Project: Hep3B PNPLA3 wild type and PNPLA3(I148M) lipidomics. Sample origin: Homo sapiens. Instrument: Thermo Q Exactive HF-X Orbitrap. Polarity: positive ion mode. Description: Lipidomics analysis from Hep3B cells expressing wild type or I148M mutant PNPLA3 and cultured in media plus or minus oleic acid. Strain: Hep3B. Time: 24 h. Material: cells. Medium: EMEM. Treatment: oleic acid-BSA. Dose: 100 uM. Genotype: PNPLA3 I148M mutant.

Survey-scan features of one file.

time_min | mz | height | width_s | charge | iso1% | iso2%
15.79 | 750.6280 | 1.1e6 | 18 | - | - | -
15.79 | 203.4171 | 1.1e6 | 14 | - | - | -
15.79 | 917.6818 | 8.8e5 | 12 | - | - | -
15.81 | 817.6955 | 2.7e6 | 15 | 1 | 16 | -
15.81 | 813.6138 | 2.3e6 | 4 | - | - | -
15.81 | 939.8459 | 1.5e6 | 8 | 1 | 68 | 31
15.82 | 813.5929 | 3.7e6 | 17 | - | - | -
15.82 | 1613.2908 | 2.2e6 | 7 | 1 | 102 | 62
15.82 | 633.5804 | 1.5e6 | 11 | 1 | 40 | 27
15.82 | 796.5830 | 1.3e6 | 9 | 1 | 54 | -
15.82 | 1587.2787 | 7.6e5 | 11 | 1 | 117 | 48
15.82 | 1444.2044 | 6.2e5 | 9 | 1 | 101 | -
15.82 | 818.6019 | 5.8e5 | 3 | - | - | -
15.84 | 822.5972 | 3.4e6 | 8 | 1 | 58 | -
15.84 | 659.5965 | 3.3e6 | 8 | 1 | 51 | 15
15.84 | 813.5675 | 1.3e6 | 13 | 1 | 54 | -
15.84 | 857.7201 | 8.6e5 | 13 | - | - | -
15.84 | 813.5160 | 8.1e5 | 7 | - | - | -
15.84 | 1600.2232 | 8.1e5 | 5 | 1 | 81 | -
15.84 | 1635.2768 | 7.0e5 | 8 | 1 | 80 | -
15.84 | 1575.2135 | 5.7e5 | 4 | - | - | -
15.85 | 646.6128 | 4.9e6 | 6 | 1 | 49 | -
15.85 | 1139.8133 | 1.1e6 | 6 | 1 | 66 | -
15.87 | 1122.7867 | 5.0e6 | 6 | 1 | 77 | 32
15.87 | 628.6026 | 3.3e6 | 7 | 1 | 54 | 17
15.87 | 668.5916 | 2.0e6 | 7 | 1 | 66 | 18
15.87 | 1365.8988 | 1.2e6 | 6 | 1 | 94 | 48
15.87 | 1382.9254 | 8.9e5 | 4 | 1 | 81 | -
15.87 | 647.5600 | 7.0e5 | 8 | - | - | -
15.87 | 1355.8772 | 6.2e5 | 7 | - | - | -
15.87 | 1455.2558 | 5.6e5 | 5 | 1 | 142 | -
15.88 | 642.5790 | 8.2e6 | 5 | 1 | 38 | 11
15.88 | 848.6152 | 4.2e6 | 6 | 1 | 60 | -
15.88 | 669.5429 | 2.3e6 | 5 | 1 | 57 | -
15.88 | 664.6346 | 1.8e6 | 6 | - | - | -
15.88 | 658.5509 | 1.5e6 | 5 | 1 | 32 | -
15.88 | 657.5430 | 1.1e6 | 7 | - | - | -
15.88 | 1144.7699 | 6.8e5 | 7 | 1 | 93 | -
15.90 | 690.6029 | 3.7e6 | 7 | 1 | 49 | 16
15.90 | 664.5874 | 3.3e6 | 6 | - | - | -
15.90 | 806.6482 | 3.0e6 | 6 | 1 | 54 | 20
15.90 | 695.5588 | 1.7e6 | 6 | 1 | 54 | -
15.90 | 782.5670 | 1.3e6 | 42 | - | - | -
15.90 | 652.5876 | 1.2e6 | 7 | 1 | 53 | -
15.90 | 748.5840 | 1.2e6 | 7 | 1 | 54 | -
15.90 | 685.5158 | 1.1e6 | 5 | 1 | 41 | -
15.90 | 214.3785 | 8.8e5 | 20 | - | - | -
15.90 | 673.5770 | 8.1e5 | 4 | 1 | 49 | -
15.90 | 711.5321 | 7.2e5 | 7 | 1 | 64 | -
15.90 | 647.5008 | 5.7e5 | 5 | - | - | -
15.91 | 766.6551 | 3.3e6 | 6 | 1 | 48 | 15
15.91 | 1154.8141 | 6.2e5 | 4 | 1 | 66 | -
15.93 | 872.6393 | 3.9e6 | 13 | 1 | 58 | -
15.93 | 826.6268 | 2.9e6 | 9 | 1 | 57 | -
15.93 | 985.8811 | 2.1e6 | 131 | - | - | -
15.93 | 631.5270 | 1.4e6 | 6 | 1 | 55 | -
15.93 | 1178.8124 | 1.2e6 | 5 | 1 | 58 | -
15.93 | 626.5715 | 1.2e6 | 7 | 1 | 34 | -
15.93 | 512.4155 | 1.2e6 | 255 | - | - | -
15.93 | 339.2892 | 1.0e6 | 8 | 1 | 21 | -
15.93 | 688.5203 | 8.7e5 | 122 | - | - | -
15.94 | 838.6293 | 3.1e6 | 21 | 1 | 52 | -
15.94 | 526.4311 | 2.0e6 | 320 | - | - | -
15.94 | 699.6033 | 1.9e6 | 164 | - | - | -
15.94 | 737.5472 | 1.8e6 | 6 | 1 | 56 | -
15.94 | 417.3357 | 5.9e5 | 6 | - | - | -
15.96 | 721.5737 | 3.9e6 | 6 | 1 | 52 | -
15.97 | 825.6558 | 2.8e6 | 18 | - | - | -
15.97 | 861.6834 | 6.8e5 | 16 | - | - | -
15.97 | 709.6125 | 6.7e5 | 7 | - | - | -
15.98 | 527.4345 | 6.9e5 | 100 | - | - | -
16.01 | 824.6520 | 4.4e6 | 20 | - | - | -
16.01 | 876.6462 | 1.8e6 | 7 | 1 | 61 | 28
16.03 | 809.6506 | 7.7e6 | 14 | 1 | 49 | 18
16.03 | 839.6998 | 7.3e6 | 17 | 1 | 56 | 16
16.05 | 850.6684 | 4.3e6 | 21 | 1 | 54 | -
16.05 | 864.6454 | 2.3e6 | 18 | 1 | 59 | -
16.05 | 806.6059 | 5.6e5 | 6 | 1 | 45 | -
16.06 | 666.6378 | 1.1e6 | 5 | 1 | 45 | -
16.10 | 792.6368 | 8.1e5 | 16 | - | - | -
16.13 | 1339.8825 | 6.4e6 | 5 | 1 | 84 | 34
16.13 | 593.5977 | 4.7e6 | 11 | 1 | 47 | 10
16.13 | 1356.9090 | 3.7e6 | 5 | 1 | 83 | 38
16.13 | 846.6240 | 3.3e6 | 13 | 1 | 51 | -
16.13 | 678.6505 | 2.7e6 | 5 | 1 | 40 | -
16.13 | 1361.8639 | 2.4e6 | 5 | 1 | 73 | 33
16.13 | 852.6788 | 7.5e5 | 17 | - | - | -
16.13 | 820.6038 | 6.0e5 | 12 | - | - | -
16.15 | 790.6308 | 7.5e6 | 18 | 1 | 50 | -
16.15 | 892.6787 | 2.4e6 | 16 | 1 | 59 | 22
16.15 | 868.6781 | 1.9e6 | 33 | - | - | -
16.15 | 672.5682 | 1.3e6 | 5 | 1 | 44 | -
16.15 | 615.5798 | 9.8e5 | 12 | - | - | -
16.15 | 960.7350 | 8.6e5 | 5 | 1 | 46 | -
16.15 | 1006.8598 | 8.1e5 | 47 | 1 | 41 | -
16.15 | 646.6114 | 8.0e5 | 7 | 1 | 36 | -
16.15 | 794.6047 | 6.2e5 | 6 | 1 | 56 | -
16.16 | 810.6835 | 1.5e6 | 5 | 1 | 71 | -
16.16 | 832.6635 | 1.3e6 | 6 | 1 | 44 | 28
16.16 | 664.6220 | 7.8e5 | 4 | - | - | -
16.18 | 1152.7977 | 2.6e6 | 6 | 1 | 65 | 24
16.19 | 869.6816 | 1.0e6 | 33 | - | - | -
16.19 | 716.6206 | 6.9e5 | 8 | - | - | -
16.19 | 638.5845 | 6.5e5 | 5 | - | - | -
16.21 | 690.6027 | 1.0e6 | 5 | 1 | 59 | 21
16.21 | 695.5580 | 1.0e6 | 5 | 1 | 51 | -
16.21 | 598.5920 | 8.9e5 | 6 | 1 | 46 | -
16.22 | 1162.8183 | 3.3e6 | 6 | 1 | 72 | 27
16.22 | 742.6343 | 8.9e5 | 6 | - | - | -
16.22 | 743.6376 | 8.2e5 | 6 | - | - | -
16.22 | 1179.8454 | 7.8e5 | 5 | 1 | 76 | 32
16.24 | 775.6040 | 2.7e6 | 8 | - | - | -
16.24 | 648.6281 | 1.5e6 | 6 | 1 | 50 | -
16.24 | 1184.7996 | 6.1e5 | 7 | 1 | 80 | -
16.25 | 669.5429 | 9.2e5 | 6 | 1 | 44 | -
16.25 | 664.5872 | 7.4e5 | 6 | - | - | -
16.25 | 799.6329 | 6.6e5 | 12 | - | - | -
16.25 | 670.6073 | 6.4e5 | 5 | 1 | 55 | -
16.30 | 792.6713 | 6.6e6 | 11 | 1 | 68 | 21
16.30 | 838.6800 | 6.6e5 | 13 | - | - | -
16.32 | 797.6260 | 4.4e6 | 10 | 1 | 53 | -
16.32 | 1027.9122 | 1.2e6 | 33 | - | - | -
16.32 | 813.5972 | 1.1e6 | 11 | 1 | 33 | 24
16.32 | 660.6294 | 7.1e5 | 7 | 1 | 41 | -
16.33 | 766.6552 | 3.5e6 | 9 | 1 | 61 | 17
16.33 | 771.6106 | 2.7e6 | 8 | 1 | 47 | 10
16.33 | 819.6843 | 2.1e6 | 10 | 1 | 56 | 17
16.33 | 493.3885 | 1.1e6 | 12 | 1 | 31 | -
16.33 | 857.6834 | 8.8e5 | 13 | 1 | 61 | -
16.33 | 1007.2893 | 8.6e5 | 6 | 1 | 99 | 79
16.33 | 682.6115 | 7.6e5 | 6 | - | - | -
16.33 | 642.6193 | 6.7e5 | 7 | 1 | 37 | -
16.34 | 980.2780 | 6.9e6 | 6 | 1 | 91 | 88
16.34 | 630.5793 | 1.6e6 | 10 | 1 | 48 | -
16.34 | 730.6588 | 1.1e6 | 30 | - | - | -
16.34 | 879.7397 | 5.5e5 | 12 | 1 | 60 | -
16.36 | 508.5452 | 1.1e6 | 6 | 1 | 38 | -
16.36 | 1028.9176 | 9.6e5 | 32 | - | - | -
16.38 | 572.5765 | 6.3e5 | 6 | - | - | -
16.41 | 590.5867 | 2.0e6 | 10 | 1 | 43 | -
16.41 | 608.5974 | 1.7e6 | 10 | 1 | 47 | 16
16.41 | 990.7450 | 1.3e6 | 8 | 1 | 63 | 23
16.41 | 956.8745 | 7.7e5 | 7 | 1 | 54 | -
16.42 | 661.5164 | 4.9e6 | 5 | 1 | 44 | 15
16.42 | 939.8481 | 4.4e6 | 7 | 1 | 63 | 21
16.42 | 852.6447 | 2.6e6 | 7 | 1 | 63 | 21
16.44 | 1268.0961 | 4.9e6 | 5 | 1 | 93 | -
16.44 | 1263.1413 | 1.2e6 | 10 | - | - | -
16.44 | 1177.8294 | 9.1e5 | 5 | 1 | 69 | 40
16.45 | 1294.1115 | 7.8e6 | 5 | 1 | 87 | 41
16.45 | 605.5498 | 6.1e6 | 5 | 1 | 40 | 10
16.45 | 313.2734 | 5.9e6 | 5 | 1 | 23 | -
16.45 | 1289.1565 | 2.2e6 | 5 | 1 | 91 | 48
16.45 | 815.6355 | 1.9e6 | 9 | - | - | -
16.45 | 1310.0860 | 7.6e5 | 5 | 1 | 88 | 44
16.45 | 866.6623 | 7.3e5 | 13 | 1 | 47 | -
16.45 | 623.5608 | 6.4e5 | 5 | 1 | 48 | -
16.47 | 1153.8293 | 8.3e6 | 5 | 1 | 66 | 27
16.47 | 827.6999 | 8.2e6 | 15 | 1 | 53 | 16
16.47 | 1158.7843 | 3.8e6 | 6 | 1 | 63 | 30
16.47 | 649.5764 | 3.3e6 | 4 | 1 | 41 | 9
16.47 | 632.6331 | 2.6e6 | 5 | 1 | 43 | 10
16.47 | 832.6212 | 2.2e6 | 7 | 1 | 51 | 26
16.47 | 1118.7910 | 2.0e6 | 5 | 1 | 70 | 24
16.47 | 841.7147 | 1.6e6 | 13 | 1 | 65 | 24
16.47 | 1000.7648 | 9.2e5 | 4 | 1 | 43 | -
16.47 | 650.6418 | 8.8e5 | 4 | 1 | 41 | -
16.47 | 919.8785 | 6.3e5 | 7 | 1 | 65 | -
16.47 | 330.2637 | 5.7e5 | 15 | - | - | -
16.48 | 1315.1718 | 3.4e6 | 4 | 1 | 93 | 50
16.48 | 693.6139 | 1.4e6 | 5 | 1 | 28 | -
16.48 | 1336.1007 | 1.1e6 | 4 | 1 | 67 | 43
16.48 | 716.6197 | 9.0e5 | 11 | - | - | -
16.48 | 862.6292 | 7.7e5 | 5 | 1 | 76 | -
16.48 | 214.3770 | 5.6e5 | 11 | - | - | -
16.50 | 790.6867 | 2.7e6 | 17 | - | - | -
16.50 | 648.6280 | 2.6e6 | 5 | 1 | 46 | -
16.50 | 630.6180 | 2.1e6 | 5 | 1 | 43 | -
16.50 | 722.6288 | 8.2e5 | 5 | 1 | 34 | -
16.50 | 214.3803 | 6.3e5 | 13 | - | - | -
16.51 | 780.6704 | 1.3e6 | 6 | 1 | 48 | -
16.51 | 670.6074 | 8.0e5 | 5 | - | - | -
16.51 | 1264.1445 | 7.8e5 | 10 | - | - | -
16.53 | 634.6130 | 7.1e6 | 5 | 1 | 43 | 18
16.53 | 616.6025 | 5.6e6 | 5 | 1 | 53 | 16
16.53 | 798.6814 | 4.6e6 | 6 | 1 | 49 | 13
16.53 | 614.5715 | 4.3e6 | 5 | 1 | 43 | 9
16.53 | 579.5345 | 1.8e6 | 5 | 1 | 44 | -
16.53 | 1216.0649 | 9.5e5 | 5 | 1 | 90 | 39
16.53 | 352.2456 | 8.4e5 | 167 | - | - | -
16.55 | 341.3049 | 5.6e6 | 5 | 1 | 26 | -
16.55 | 619.5269 | 4.1e6 | 5 | 1 | 42 | 10
16.55 | 1242.0808 | 3.1e6 | 5 | 1 | 88 | 40
16.55 | 656.5950 | 2.5e6 | 5 | - | - | -
16.55 | 1270.1026 | 1.6e6 | 6 | 1 | 41 | -
16.55 | 635.5008 | 1.1e6 | 5 | 1 | 47 | -
16.55 | 830.7079 | 1.1e6 | 6 | 1 | 43 | -
16.55 | 678.6506 | 8.4e5 | 5 | - | - | -
16.55 | 820.6610 | 7.8e5 | 7 | 1 | 64 | -
16.55 | 791.6899 | 7.4e5 | 16 | - | - | -
16.55 | 1237.1256 | 6.1e5 | 5 | 1 | 94 | -
16.56 | 662.5199 | 2.1e6 | 6 | - | - | -
16.56 | 965.8634 | 7.2e5 | 8 | 1 | 73 | -
16.59 | 732.5896 | 1.3e6 | 8 | 1 | 44 | -
16.62 | 729.6599 | 2.7e6 | 188 | - | - | -
16.62 | 826.6308 | 1.9e6 | 7 | 1 | 45 | -
16.62 | 707.6057 | 1.8e6 | 163 | - | - | -
16.62 | 707.4907 | 6.9e5 | 107 | - | - | -
16.64 | 758.6055 | 2.3e6 | 8 | 1 | 47 | -
16.64 | 697.5738 | 1.0e6 | 6 | 1 | 50 | -
16.64 | 1028.9167 | 9.2e5 | 136 | - | - | -
16.65 | 692.6182 | 1.6e6 | 6 | 1 | 50 | -
16.65 | 580.6026 | 1.3e6 | 6 | 1 | 52 | -
16.70 | 1296.2503 | 5.8e6 | 4 | 1 | 93 | 41
16.70 | 612.6077 | 5.3e6 | 5 | 1 | 43 | 11
16.70 | 686.5847 | 5.2e6 | 6 | 1 | 48 | 14
16.70 | 264.2683 | 1.9e6 | 5 | 1 | 24 | -
16.70 | 676.6712 | 1.6e6 | 6 | 1 | 43 | -
16.70 | 654.6119 | 1.5e6 | 6 | 1 | 52 | -
16.70 | 1302.2441 | 1.5e6 | 5 | 1 | 82 | 55
16.70 | 706.6811 | 1.3e6 | 5 | 1 | 34 | -
16.70 | 1280.2571 | 8.9e5 | 4 | 1 | 96 | -
16.70 | 653.4871 | 6.7e5 | 5 | - | - | -
16.70 | 1341.2935 | 6.5e5 | 4 | - | - | -
16.70 | 777.7798 | 6.0e5 | 5 | 1 | 71 | -
16.70 | 643.8234 | 5.7e5 | 5 | - | - | -
16.71 | 974.7496 | 4.8e6 | 5 | 1 | 61 | 21
16.71 | 684.6115 | 1.4e6 | 149 | - | - | -
16.71 | 654.6385 | 8.1e5 | 6 | 1 | 45 | -
16.71 | 707.7019 | 6.7e5 | 6 | 1 | 67 | -
16.74 | 874.6685 | 7.4e5 | 24 | - | - | -
16.76 | 808.6210 | 2.3e6 | 7 | 1 | 53 | 14
16.76 | 989.8620 | 1.8e6 | 6 | 1 | 63 | 25
16.76 | 838.6304 | 1.5e6 | 6 | 1 | 55 | -
16.76 | 985.9085 | 1.4e6 | 4 | 1 | 35 | -
16.77 | 947.9112 | 3.5e6 | 6 | 1 | 62 | 23
16.77 | 1011.9168 | 2.3e6 | 7 | 1 | 84 | -
16.77 | 1026.9499 | 6.1e5 | 7 | - | - | -
16.79 | 723.6014 | 4.5e6 | 138 | 1 | 50 | -
16.80 | 823.6667 | 1.4e6 | 18 | 1 | 53 | -
16.80 | 760.6206 | 5.5e5 | 7 | 1 | 33 | -
16.83 | 838.7122 | 2.8e6 | 6 | 1 | 56 | 20
16.83 | 860.6940 | 1.0e6 | 5 | 1 | 50 | -
16.85 | 628.5996 | 2.2e6 | 5 | 1 | 41 | -
16.85 | 650.6566 | 1.3e6 | 5 | 1 | 39 | -
16.86 | 634.6131 | 6.3e5 | 5 | 1 | 55 | -
16.88 | 666.6527 | 3.6e6 | 7 | 1 | 40 | 11
16.88 | 674.6450 | 2.0e6 | 7 | 1 | 55 | -
16.88 | 660.5690 | 1.2e6 | 5 | 1 | 47 | 17
16.88 | 586.5922 | 7.0e5 | 5 | 1 | 42 | -
16.88 | 1266.2025 | 6.8e5 | 4 | 1 | 120 | -
16.89 | 696.6262 | 1.5e6 | 8 | 1 | 45 | -
16.89 | 656.6342 | 1.4e6 | 7 | 1 | 54 | -
16.89 | 697.6605 | 5.8e5 | 7 | 1 | 58 | -
16.91 | 802.6329 | 3.1e6 | 7 | 1 | 47 | -
16.91 | 714.6894 | 6.6e5 | 7 | 1 | 53 | -
16.94 | 1103.8082 | 6.0e5 | 9 | 1 | 42 | -
16.96 | 1055.2977 | 3.3e6 | 6 | 1 | 98 | 59
16.96 | 1054.2969 | 3.0e6 | 6 | - | - | -
16.96 | 850.6291 | 2.6e6 | 6 | 1 | 50 | 14
16.96 | 872.6087 | 5.9e5 | 6 | 1 | 54 | -
16.97 | 636.6287 | 1.1e6 | 6 | - | - | -
16.97 | 688.6327 | 8.1e5 | 9 | 1 | 30 | -
16.99 | 1102.8045 | 8.3e5 | 9 | - | - | -
16.99 | 826.6678 | 7.4e5 | 39 | - | - | -
16.99 | 1150.8196 | 6.8e5 | 8 | 1 | 61 | -
16.99 | 825.6569 | 6.8e5 | 8 | - | - | -
16.99 | 662.6447 | 6.2e5 | 6 | - | - | -
17.00 | 800.6515 | 1.2e6 | 21 | - | - | -
17.00 | 820.7035 | 8.6e5 | 8 | 1 | 82 | 30
17.04 | 708.6110 | 1.5e6 | 7 | 1 | 46 | -
17.05 | 876.6471 | 3.8e6 | 7 | 1 | 55 | 33
17.05 | 751.5636 | 7.8e5 | 7 | 1 | 54 | -
17.06 | 834.6790 | 4.4e6 | 6 | 1 | 57 | 16
17.08 | 794.6866 | 4.3e6 | 6 | 1 | 55 | 19
17.09 | 654.6379 | 1.2e6 | 5 | 1 | 36 | -
17.09 | 776.6156 | 1.1e6 | 6 | 1 | 38 | -
17.09 | 1367.9145 | 6.6e5 | 6 | 1 | 86 | 30
17.11 | 692.6662 | 5.8e6 | 6 | 1 | 48 | 14
17.11 | 1318.2325 | 1.5e6 | 5 | 1 | 81 | 44
17.11 | 612.6077 | 1.1e6 | 5 | 1 | 40 | -
17.13 | 686.5850 | 1.9e6 | 6 | 1 | 47 | -
17.13 | 985.8791 | 1.7e6 | 29 | 1 | 29 | -
17.13 | 876.6855 | 1.6e6 | 24 | 1 | 53 | -
17.13 | 383.3305 | 8.5e5 | 6 | - | - | -
17.13 | 863.6984 | 8.3e5 | 16 | - | - | -
17.13 | 780.6265 | 7.6e5 | 6 | 1 | 46 | -
17.14 | 824.6139 | 1.4e6 | 6 | 1 | 42 | 13
17.14 | 661.6126 | 8.9e5 | 6 | 1 | 39 | -
17.20 | 1028.7889 | 7.8e5 | 7 | 1 | 70 | -
17.22 | 662.6444 | 2.1e6 | 6 | 1 | 60 | 15
17.22 | 727.5633 | 8.1e5 | 14 | 1 | 50 | -
17.23 | 644.6340 | 1.8e6 | 6 | 1 | 51 | 22
17.23 | 684.6232 | 1.5e6 | 4 | - | - | -
17.23 | 624.6284 | 1.3e6 | 6 | 1 | 37 | -
17.25 | 820.7034 | 8.5e5 | 10 | - | - | -
17.26 | 874.6549 | 1.2e6 | 21 | - | - | -
17.29 | 776.6525 | 2.7e6 | 19 | 1 | 58 | 13
17.29 | 650.6425 | 1.1e6 | 6 | 1 | 50 | -
17.31 | 844.6788 | 8.0e6 | 21 | 1 | 53 | 29
17.31 | 878.6591 | 1.5e6 | 5 | 1 | 58 | -
17.31 | 803.6719 | 1.0e6 | 21 | - | - | -
17.31 | 821.7067 | 7.5e5 | 11 | 1 | 36 | -
17.31 | 892.6744 | 6.6e5 | 12 | 1 | 53 | -
17.31 | 698.6084 | 6.4e5 | 10 | - | - | -
17.31 | 794.6849 | 6.0e5 | 10 | 1 | 68 | -
17.34 | 837.6816 | 6.9e6 | 14 | 1 | 53 | -
17.34 | 1011.9167 | 5.3e6 | 6 | 1 | 72 | 29
17.34 | 984.9041 | 4.4e6 | 4 | 1 | 95 | -
17.34 | 989.8611 | 3.3e6 | 6 | 1 | 76 | 28
17.34 | 1026.9459 | 1.0e6 | 8 | - | - | -
17.34 | 1025.9333 | 7.4e5 | 8 | - | - | -
17.35 | 947.9109 | 5.1e6 | 6 | 1 | 64 | 22
17.37 | 369.3514 | 1.2e6 | 32 | - | - | -
17.37 | 703.5669 | 6.5e5 | 11 | 1 | 66 | -
17.37 | 875.6587 | 6.2e5 | 21 | - | - | -
17.37 | 854.6942 | 5.8e5 | 21 | - | - | -
17.38 | 852.6840 | 3.2e6 | 23 | - | - | -
17.38 | 1164.8339 | 1.7e6 | 7 | 1 | 70 | 35
17.38 | 668.6545 | 6.3e5 | 5 | - | - | -
17.40 | 620.6330 | 3.0e6 | 6 | 1 | 43 | 11
17.40 | 905.6691 | 6.1e5 | 13 | - | - | -
17.40 | 642.6154 | 5.6e5 | 5 | - | - | -
17.41 | 658.6114 | 7.8e6 | 6 | 1 | 46 | 11
17.43 | 618.6181 | 8.6e6 | 7 | 1 | 46 | -
17.43 | 680.6663 | 2.0e6 | 7 | - | - | -
17.43 | 853.6883 | 2.0e6 | 23 | - | - | -
17.46 | 1129.3167 | 2.0e6 | 5 | 1 | 96 | 56
17.46 | 1128.3148 | 1.6e6 | 5 | - | - | -
17.46 | 828.6455 | 1.1e6 | 8 | 1 | 52 | 15
17.47 | 673.5739 | 1.8e6 | 5 | 1 | 70 | -
17.47 | 689.5484 | 5.7e5 | 4 | 1 | 44 | -
17.48 | 1283.1572 | 6.7e6 | 6 | 1 | 97 | 42
17.48 | 668.6177 | 3.1e6 | 7 | 1 | 51 | 15
17.48 | 1310.1671 | 2.1e6 | 6 | 1 | 112 | 60
17.48 | 1288.1123 | 2.0e6 | 6 | 1 | 82 | 32
17.48 | 1325.1966 | 6.9e5 | 6 | 1 | 65 | -
17.50 | 694.6340 | 7.0e6 | 5 | 1 | 49 | 14
17.50 | 699.5889 | 4.7e6 | 4 | 1 | 43 | -
17.50 | 1246.1618 | 2.8e6 | 6 | 1 | 91 | 36
17.50 | 395.3517 | 1.7e6 | 4 | 1 | 29 | -
17.50 | 339.2890 | 1.2e6 | 5 | 1 | 22 | -
17.50 | 659.5972 | 1.1e6 | 4 | 1 | 56 | -
17.50 | 878.6991 | 8.5e5 | 37 | - | - | -
17.50 | 819.6661 | 5.8e5 | 22 | 1 | 37 | -
17.51 | 715.5630 | 1.5e6 | 5 | 1 | 47 | -
17.51 | 834.7171 | 1.4e6 | 6 | 1 | 63 | -
17.51 | 839.6829 | 1.4e6 | 17 | 1 | 48 | -
17.51 | 600.6076 | 1.1e6 | 4 | 1 | 51 | -
17.51 | 868.7084 | 6.9e5 | 8 | - | - | -
17.53 | 860.7334 | 1.6e6 | 11 | 1 | 74 | -
17.53 | 865.6882 | 1.3e6 | 7 | 1 | 53 | -
17.53 | 725.6091 | 8.0e5 | 80 | 1 | 24 | -
17.53 | 910.7499 | 6.4e5 | 10 | 1 | 64 | -
17.53 | 826.7107 | 6.0e5 | 8 | - | - | -
17.53 | 720.6514 | 6.0e5 | 12 | 1 | 57 | -
17.54 | 886.7491 | 1.2e6 | 7 | 1 | 89 | -
17.54 | 891.7044 | 1.0e6 | 7 | 1 | 60 | -
17.54 | 724.6589 | 8.3e5 | 4 | - | - | -
17.57 | 995.9105 | 6.9e5 | 6 | 1 | 70 | -
17.59 | 634.6496 | 7.9e6 | 4 | 1 | 43 | 9
17.59 | 656.6315 | 1.6e6 | 4 | 1 | 43 | -
17.59 | 678.6878 | 1.0e6 | 4 | 1 | 41 | -
17.59 | 810.7173 | 7.1e5 | 5 | 1 | 47 | -
17.60 | 818.6616 | 1.0e6 | 23 | - | - | -
17.60 | 936.7662 | 1.0e6 | 10 | 1 | 60 | -
17.60 | 647.5589 | 8.2e5 | 7 | 1 | 38 | -
17.62 | 662.6440 | 1.0e6 | 5 | - | - | -
17.62 | 673.5743 | 9.0e5 | 5 | - | - | -
17.62 | 644.6342 | 7.1e5 | 6 | - | - | -
17.65 | 816.6485 | 2.5e6 | 7 | 1 | 54 | -
17.65 | 854.6593 | 1.5e6 | 7 | 1 | 59 | -
17.65 | 760.6207 | 6.8e5 | 5 | - | - | -
17.66 | 822.6735 | 3.3e6 | 28 | 1 | 53 | 15
17.66 | 786.6372 | 9.4e5 | 6 | 1 | 31 | -
17.68 | 658.6495 | 8.0e6 | 6 | 1 | 51 | 14
17.68 | 698.6422 | 7.6e6 | 6 | 1 | 52 | 13
17.68 | 720.6973 | 1.7e6 | 6 | 1 | 46 | 12
17.68 | 714.6159 | 8.3e5 | 6 | 1 | 53 | -
17.71 | 608.6340 | 3.7e6 | 6 | 1 | 47 | 10
17.73 | 630.6161 | 7.3e5 | 5 | 1 | 43 | -
17.76 | 271.1514 | 1.2e6 | 134 | - | - | -
17.76 | 638.6470 | 5.9e5 | 5 | 1 | 52 | -
17.79 | 736.6444 | 5.9e5 | 13 | 1 | 49 | -
17.82 | 1030.8046 | 1.0e6 | 7 | 1 | 67 | 26
17.83 | 1056.8202 | 4.8e6 | 6 | 1 | 70 | 25
17.83 | 1061.7754 | 6.0e5 | 6 | 1 | 66 | -
17.85 | 339.2893 | 7.8e5 | 6 | - | - | -
17.87 | 603.5343 | 1.7e6 | 8 | 1 | 47 | 13
17.87 | 883.6784 | 5.7e5 | 9 | - | - | -
17.88 | 856.6783 | 3.1e6 | 6 | 1 | 53 | 23
17.88 | 867.7044 | 2.2e6 | 9 | 1 | 63 | -
17.88 | 656.6292 | 1.5e6 | 6 | 1 | 52 | -
17.88 | 912.7658 | 1.4e6 | 8 | 1 | 76 | -
17.88 | 678.6873 | 1.3e6 | 5 | 1 | 45 | -
17.88 | 1202.3351 | 1.1e6 | 5 | 1 | 116 | -
17.88 | 383.3307 | 9.4e5 | 7 | - | - | -
17.88 | 827.7116 | 6.4e5 | 6 | - | - | -
17.88 | 853.7261 | 5.5e5 | 6 | - | - | -
17.90 | 694.6818 | 6.0e6 | 6 | 1 | 47 | 11
